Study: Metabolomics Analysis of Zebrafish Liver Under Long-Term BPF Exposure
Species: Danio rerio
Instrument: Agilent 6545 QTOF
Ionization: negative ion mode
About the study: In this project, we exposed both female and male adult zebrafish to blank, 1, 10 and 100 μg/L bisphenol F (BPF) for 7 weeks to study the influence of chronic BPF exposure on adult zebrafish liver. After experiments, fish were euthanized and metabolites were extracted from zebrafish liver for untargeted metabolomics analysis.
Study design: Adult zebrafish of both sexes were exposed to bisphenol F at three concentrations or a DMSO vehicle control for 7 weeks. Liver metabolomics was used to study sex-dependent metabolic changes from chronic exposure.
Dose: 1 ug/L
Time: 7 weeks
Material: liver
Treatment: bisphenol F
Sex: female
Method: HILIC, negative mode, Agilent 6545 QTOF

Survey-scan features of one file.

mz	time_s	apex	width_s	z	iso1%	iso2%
167.0	492	2.0e3	5	-	-	-
91.0	492	1.4e3	9	-	-	-
89.0	492	1.4e3	10	-	-	-
250.0	493	1.4e3	7	-	-	-
371.5	493	1.3e3	10	-	-	-
744.1	493	1.0e3	8	-	-	-
194.9	493	8.3e2	27	-	-	-
116.9	494	6.2e2	25	-	-	-
173.0	499	9.0e2	13	-	-	-
101.0	503	3.5e3	14	-	-	-
123.0	503	5.7e2	10	-	-	-
97.0	503	5.6e2	18	-	-	-
145.0	506	8.5e2	12	-	-	-
182.9	509	1.2e3	4	-	-	-
117.0	512	4.5e4	10	1	1	6
154.9	512	3.9e3	8	-	-	-
236.9	512	3.0e3	7	-	-	-
298.9	512	1.1e3	7	-	-	-
75.0	512	7.9e2	11	-	-	-
238.9	512	7.0e2	7	-	-	-
156.9	512	6.3e2	8	-	-	-
161.0	513	1.4e4	10	1	3	7
73.0	513	1.3e4	10	-	-	-
198.9	513	6.1e3	8	-	-	-
200.9	513	9.2e2	9	-	-	-
336.8	513	8.9e2	7	-	-	-
260.9	513	5.8e2	11	-	-	-
220.9	516	1.3e3	13	-	-	-
611.1	517	8.6e2	8	-	-	-
305.1	517	5.7e2	7	-	-	-
138.9	518	3.0e3	12	-	-	-
182.9	518	2.9e3	10	-	-	-
204.9	520	1.2e3	8	-	-	-
101.0	521	1.6e4	12	-	-	-
145.0	521	2.5e3	13	-	-	-
167.0	521	2.2e3	8	-	-	-
85.0	521	4.7e2	10	-	-	-
123.0	522	3.5e3	9	-	-	-
188.9	522	8.5e2	9	-	-	-
91.0	526	1.4e3	26	-	-	-
91.0	531	1.4e3	7	-	-	-
579.0	535	2.1e3	8	1	17	-
194.9	536	7.4e2	53	-	-	-
91.0	538	1.5e3	7	-	-	-
145.1	539	2.7e3	9	-	-	-
133.0	539	1.1e3	84	-	-	-
173.1	544	2.6e3	10	-	-	-
255.2	544	1.1e3	570	-	-	-
104.0	546	2.1e3	228	-	-	-
320.1	557	1.4e3	9	-	-	-
302.1	559	5.8e2	8	-	-	-
105.9	586	5.6e2	343	-	-	-
97.0	602	5.2e2	8	-	-	-
173.0	621	4.1e3	198	-	-	-
95.0	630	9.8e3	316	-	-	-
232.9	631	6.8e2	150	-	-	-
154.9	637	8.8e2	164	-	-	-
96.0	653	6.9e2	199	-	-	-
174.0	675	4.7e2	179	-	-	-
191.0	834	1.1e3	59	-	-	-
97.0	838	8.2e2	49	-	-	-
175.0	840	3.6e3	210	-	-	-
156.9	841	6.3e2	188	-	-	-
293.2	960	4.8e2	90	-	-	-
173.0	961	4.5e3	10	-	-	-
337.9	961	2.8e3	6	-	-	-
91.0	961	2.0e3	422	-	-	-
560.9	961	1.7e3	5	-	-	-
249.0	962	4.9e4	5	-	-	-
119.0	965	3.9e4	8	-	-	-
966.0	965	5.9e3	11	1	20	-
119.0	998	1.4e4	12	-	-	-
119.0	1040	1.3e4	14	-	-	-
119.0	1049	1.3e4	4	-	-	-
119.0	1094	1.2e4	7	-	-	-
119.0	1098	1.2e4	4	-	-	-
119.0	1113	1.2e4	19	-	-	-
119.0	1125	1.3e4	26	-	-	-
119.0	1152	1.2e4	6	-	-	-
119.0	1184	1.2e4	9	-	-	-
119.0	1187	1.2e4	5	-	-	-
119.0	1195	1.1e4	14	-	-	-
119.0	1210	1.2e4	7	-	-	-
119.0	1233	1.2e4	5	-	-	-
119.0	1237	1.2e4	7	-	-	-
119.0	1244	1.1e4	7	-	-	-
119.0	1251	1.1e4	4	-	-	-
119.0	1262	1.1e4	13	-	-	-
119.0	1288	1.2e4	18	-	-	-
119.0	1296	1.1e4	9	-	-	-
119.0	1311	1.2e4	7	-	-	-
119.0	1319	1.2e4	8	-	-	-
119.0	1329	1.1e4	6	-	-	-
119.0	1333	1.1e4	11	-	-	-
119.0	1344	1.1e4	9	-	-	-
119.0	1353	1.2e4	7	-	-	-
119.0	1382	1.1e4	15	-	-	-
119.0	1396	1.2e4	14	-	-	-
119.0	1415	1.1e4	10	-	-	-
119.0	1424	1.1e4	11	-	-	-
